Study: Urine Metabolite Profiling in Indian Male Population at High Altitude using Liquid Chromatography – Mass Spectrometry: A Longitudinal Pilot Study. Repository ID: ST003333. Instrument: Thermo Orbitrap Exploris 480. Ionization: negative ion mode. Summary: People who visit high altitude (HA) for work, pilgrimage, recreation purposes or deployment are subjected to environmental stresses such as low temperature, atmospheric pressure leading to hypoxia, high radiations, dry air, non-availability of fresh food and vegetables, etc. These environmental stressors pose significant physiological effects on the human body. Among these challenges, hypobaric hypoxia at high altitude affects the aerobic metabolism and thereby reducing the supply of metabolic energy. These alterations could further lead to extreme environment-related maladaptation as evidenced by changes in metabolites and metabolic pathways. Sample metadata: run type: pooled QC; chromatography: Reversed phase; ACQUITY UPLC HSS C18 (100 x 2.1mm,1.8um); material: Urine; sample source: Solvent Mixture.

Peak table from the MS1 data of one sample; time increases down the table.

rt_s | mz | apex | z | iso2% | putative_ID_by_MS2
393 | 269.1497 | 1.9e7 | 1 | - |
394 | 361.1490 | 1.2e8 | 1 | 2 | C16H25O9-
394 | 257.1497 | 7.7e7 | 1 | - |
394 | 265.1184 | 4.0e7 | 1 | - | C13H17N2O4-
394 | 363.1647 | 3.1e7 | 1 | - |
395 | 185.0813 | 5.1e7 | 1 | - | C9H13O4-
395 | 276.0901 | 4.5e7 | 1 | 4 | C11H18NO5S-
396 | 383.1697 | 2.6e7 | 1 | - | C19H27O8-
396 | 297.1333 | 2.5e7 | 1 | - |
396 | 259.0272 | 1.7e7 | - | - |
397 | 197.0812 | 9.2e7 | 1 | - | C10H13O4-
397 | 243.1229 | 3.8e7 | 1 | - | C12H19O5-
397 | 289.0377 | 1.7e7 | - | - |
397 | 383.1333 | 1.7e7 | 1 | - |
398 | 459.1491 | 1.2e8 | 1 | 3 | C20H27O12-
398 | 445.1809 | 2.6e7 | 1 | - | C19H29N2O10-
398 | 195.0656 | 1.7e7 | - | - |
399 | 335.1336 | 3.3e7 | 1 | - | C14H23O9-
399 | 443.1906 | 3.1e7 | 1 | - |
399 | 429.2113 | 2.4e7 | 1 | - |
399 | 473.1283 | 1.8e7 | 1 | - |
399 | 447.1856 | 1.8e7 | 1 | - |
399 | 377.1438 | 1.8e7 | 1 | - |
399 | 237.0396 | 1.5e7 | - | - |
400 | 245.0480 | 4.3e8 | 1 | 4 | C10H13O5S-
400 | 248.0952 | 8.2e7 | 1 | 4 |
400 | 489.1754 | 3.8e7 | 1 | - |
400 | 457.1334 | 3.1e7 | 1 | - |
401 | 243.0766 | 2.4e8 | 1 | - | C13H11N2O3-
401 | 485.1647 | 1.3e8 | 1 | 3 | C22H29O12-
401 | 425.1438 | 9.6e7 | 1 | - | C20H25O10-
401 | 449.2011 | 7.4e7 | 1 | 4 | C20H33O11-
401 | 245.0921 | 6.2e7 | 1 | - |
401 | 100.0038 | 4.3e7 | - | - |
401 | 187.0064 | 3.5e7 | - | - |
401 | 215.0012 | 1.7e7 | - | - |
401 | 247.1541 | 1.7e7 | - | - |
401 | 361.1853 | 1.6e7 | 1 | - |
402 | 345.1541 | 1.1e8 | 1 | - | C16H25O8-
402 | 439.1593 | 9.1e7 | 1 | - | C21H27O10-
402 | 204.0658 | 6.2e7 | 1 | - | C11H10NO3-
402 | 399.1282 | 4.5e7 | 1 | - | C18H23O10-
402 | 375.1646 | 3.0e7 | 1 | - |
402 | 373.1490 | 1.7e7 | 1 | - |
404 | 543.2792 | 4.7e7 | 1 | - | C27H43O11-
404 | 241.1073 | 4.5e7 | 1 | - | C12H17O5-
404 | 651.2306 | 1.5e7 | - | - |
405 | 405.1750 | 6.0e8 | 1 | 3 | C18H29O10-
405 | 811.3577 | 4.3e7 | - | - | C36H59O20-
405 | 441.1749 | 1.8e7 | - | - |
405 | 433.2062 | 1.6e7 | 1 | - |
405 | 513.2322 | 1.6e7 | 1 | - |
406 | 453.1385 | 6.7e7 | 1 | 58 | C21H25O11-
406 | 389.1438 | 3.1e7 | 1 | - |
407 | 269.1497 | 1.5e9 | 1 | - | C13H21N2O4-
407 | 539.3067 | 3.9e8 | 1 | - | C26H43N4O8-
407 | 187.0969 | 2.6e8 | 1 | 1 | Azelaic acid, C9H16O4 [M-H]-
407 | 615.3112 | 7.6e7 | 1 | 7 | C29H47N2O12-
407 | 237.1235 | 2.6e7 | - | - |
407 | 455.1538 | 2.0e7 | 1 | - |
407 | 307.1322 | 2.0e7 | - | - |
407 | 631.3064 | 1.8e7 | - | - |
407 | 655.3063 | 1.7e7 | 1 | - |
407 | 695.3371 | 1.6e7 | - | - |
407 | 125.0969 | 1.5e7 | - | - |
408 | 655.3247 | 1.1e8 | 1 | 11 |
408 | 385.1674 | 7.0e7 | 1 | - | C19H29O6S-
408 | 395.1155 | 4.4e7 | 1 | - |
408 | 414.1939 | 4.0e7 | 1 | - |
408 | 245.1385 | 2.3e7 | - | - |
409 | 400.1419 | 1.9e7 | - | - |
409 | 429.1750 | 1.6e7 | 1 | - |
410 | 709.3165 | 4.6e7 | 1 | 9 |
410 | 377.1802 | 4.0e7 | 1 | - |
410 | 201.0219 | 3.1e7 | - | - |
410 | 385.1126 | 1.6e7 | - | - |
411 | 439.1592 | 3.2e8 | 1 | 4 | C21H27O10-
411 | 541.2634 | 8.6e7 | 1 | 6 | C27H41O11-
411 | 355.1020 | 6.9e7 | 1 | - | C16H19O9-
411 | 879.3260 | 5.1e7 | 1 | 16 |
411 | 199.0063 | 4.4e7 | 1 | - |
411 | 724.3525 | 3.0e7 | - | - |
411 | 981.4301 | 2.2e7 | - | - |
412 | 243.1228 | 6.6e7 | 1 | - | C12H19O5-
412 | 273.1697 | 2.7e7 | 1 | - |
412 | 334.1319 | 1.5e7 | - | - |
413 | 387.1645 | 6.9e7 | 1 | - |
413 | 325.0918 | 4.2e7 | 1 | - | C15H17O8-
413 | 451.1229 | 2.0e7 | - | - |
413 | 175.0241 | 1.8e7 | - | - |
413 | 383.1334 | 1.7e7 | - | - |
413 | 243.0323 | 1.7e7 | - | - |
413 | 217.0168 | 1.5e7 | - | - |
414 | 473.1435 | 7.3e7 | 1 | - | C24H25O10-
414 | 445.2062 | 4.8e7 | 1 | - | C21H33O10-
414 | 225.0760 | 2.6e7 | - | - |
414 | 369.1177 | 2.2e7 | - | - |
414 | 363.1647 | 1.7e7 | - | - |
414 | 431.2269 | 1.6e7 | 1 | - |
415 | 389.0897 | 1.6e8 | 1 | 4 | C16H21O9S-
415 | 385.1490 | 3.5e7 | 1 | - |
415 | 217.1073 | 3.3e7 | - | - |
415 | 285.0791 | 2.3e7 | 1 | - |
415 | 402.1576 | 1.6e7 | - | - |
416 | 339.1071 | 2.6e8 | 1 | - | C16H19O8-
416 | 259.0272 | 1.9e8 | 1 | 5 | C10H11O6S-
416 | 477.2322 | 2.7e7 | 1 | 41 |
416 | 505.2636 | 2.0e7 | 1 | - |
417 | 539.2478 | 1.6e8 | 1 | 3 | C27H39O11-
417 | 411.2008 | 5.4e7 | 1 | - | C21H31O8-
417 | 283.1177 | 3.5e7 | 1 | - | C14H19O6-
417 | 453.1749 | 3.3e7 | - | - |
417 | 383.1519 | 2.4e7 | 1 | - |
417 | 287.1489 | 2.3e7 | 1 | - |
418 | 431.1906 | 7.9e7 | 1 | - | C20H31O10-
418 | 273.0428 | 5.0e7 | 1 | - | C11H13O6S-
418 | 393.0998 | 4.1e7 | 1 | - | C19H21O7S-
419 | 427.1957 | 1.6e8 | 1 | 3 | C21H31O9-
419 | 401.1438 | 1.2e8 | 1 | - | C18H25O10-
419 | 199.0968 | 8.3e7 | 1 | - | C10H15O4-
419 | 245.1385 | 2.5e7 | 1 | - |
419 | 829.3474 | 2.2e7 | - | - |
419 | 411.1645 | 2.1e7 | 1 | - |
419 | 453.1208 | 2.0e7 | 1 | - |
419 | 329.0689 | 1.9e7 | 1 | - |
419 | 855.3987 | 1.5e7 | - | - |
420 | 439.1592 | 7.0e7 | 1 | 4 | C21H27O10-
420 | 600.2827 | 3.3e7 | 1 | - |
421 | 403.1594 | 2.6e7 | - | - |
421 | 155.1072 | 2.5e7 | 1 | - |
421 | 363.1647 | 1.7e7 | - | - |
421 | 742.3997 | 1.5e7 | 1 | - |
422 | 541.2636 | 4.4e7 | 1 | - | C27H41O11-
423 | 433.2062 | 4.5e8 | 1 | 3 | C20H33O10-
423 | 198.1128 | 1.4e8 | 1 | - |
423 | 317.1231 | 1.2e8 | 1 | - | C14H21O8-
423 | 270.1337 | 6.5e7 | 1 | - |
423 | 425.1801 | 2.9e7 | 1 | - | C21H29O9-
423 | 867.4199 | 2.2e7 | 1 | - |
423 | 973.4612 | 1.5e7 | 1 | - |
424 | 539.2478 | 5.8e7 | 1 | - | C27H39O11-
424 | 555.1521 | 2.9e7 | 1 | 6 | C25H31O12S-
424 | 423.1645 | 1.8e7 | 1 | - |
426 | 201.1125 | 5.9e7 | 1 | - | C10H17O4-
426 | 337.0918 | 4.8e7 | 1 | - | C16H17O8-
426 | 267.1228 | 4.7e7 | 1 | - | C14H19O5-
426 | 481.2425 | 4.4e7 | 1 | - |
426 | 443.1906 | 1.8e7 | 1 | - |
427 | 387.1646 | 1.2e8 | 1 | 2 | C18H27O9-
427 | 343.0843 | 1.0e8 | 1 | 4 | C15H19O7S-
427 | 273.1697 | 4.0e7 | 1 | - |
427 | 223.0968 | 3.2e7 | 1 | - | C12H15O4-
427 | 327.1438 | 2.9e7 | 1 | - |
427 | 237.0759 | 2.1e7 | - | - |
427 | 327.1075 | 1.5e7 | 1 | - |
428 | 329.1053 | 3.5e7 | 1 | - |
428 | 179.1071 | 3.1e7 | 1 | - |
428 | 245.0479 | 3.1e7 | 1 | - |
428 | 331.0579 | 1.8e7 | - | - |
428 | 427.1594 | 1.8e7 | 1 | - |
429 | 429.2113 | 8.4e7 | 1 | 4 | C21H33O9-
429 | 383.1519 | 7.1e7 | 1 | 45 | C19H27O6S-
429 | 453.1750 | 2.9e7 | 1 | - | C22H29O10-
429 | 331.0846 | 2.0e7 | - | - |
430 | 229.0167 | 6.8e7 | 1 | 5 | C9H9O5S-
430 | 213.1124 | 4.8e7 | 1 | - | C11H17O4-
430 | 218.0814 | 2.7e7 | - | - |
431 | 479.2268 | 2.6e7 | 1 | - |
431 | 527.2118 | 1.9e7 | 1 | - |
432 | 243.0323 | 7.4e8 | 1 | 5 | C10H11O5S-
432 | 339.1071 | 1.3e8 | 1 | 3 | C16H19O8-
432 | 277.1071 | 6.1e7 | 1 | - | C15H17O5-
432 | 505.2636 | 5.1e7 | 1 | 5 |
432 | 679.2221 | 2.3e7 | - | - |
432 | 677.2462 | 2.2e7 | 1 | - |
432 | 163.0758 | 1.8e7 | - | - |
433 | 389.1802 | 4.9e7 | 1 | - | C18H29O9-
433 | 411.2009 | 2.9e7 | 1 | - |
433 | 279.1227 | 2.8e7 | 1 | - |
434 | 325.1282 | 4.8e7 | 1 | - | C16H21O7-
434 | 357.0999 | 1.8e7 | 1 | - |
434 | 405.1750 | 1.6e7 | 1 | - |
435 | 427.1956 | 1.3e8 | 1 | 3 | C21H31O9-
435 | 313.1646 | 2.4e7 | 1 | - |
435 | 413.1801 | 2.2e7 | 1 | - |
435 | 671.2359 | 2.0e7 | 1 | - |
436 | 200.1285 | 1.7e8 | 1 | - | C10H18NO3-
436 | 467.1904 | 5.5e7 | 1 | - | C23H31O10-
436 | 225.1124 | 5.1e7 | 1 | - |
436 | 304.1213 | 4.9e7 | 1 | - | C13H22NO5S-
436 | 158.1181 | 2.3e7 | - | - |
436 | 317.1594 | 1.8e7 | 1 | - |
437 | 239.0011 | 4.2e7 | 1 | - | C10H7O5S-
437 | 469.2061 | 3.1e7 | 1 | - |
437 | 283.1541 | 2.5e7 | 1 | - |
437 | 459.2219 | 2.4e7 | 1 | - |
438 | 415.1958 | 5.7e7 | - | - | C20H31O9-
439 | 341.1228 | 1.9e8 | 1 | 2 | C16H21O8-
439 | 329.1594 | 5.7e7 | 1 | - | C16H25O7-
439 | 356.1522 | 4.4e7 | 1 | - | C17H26NO5S-
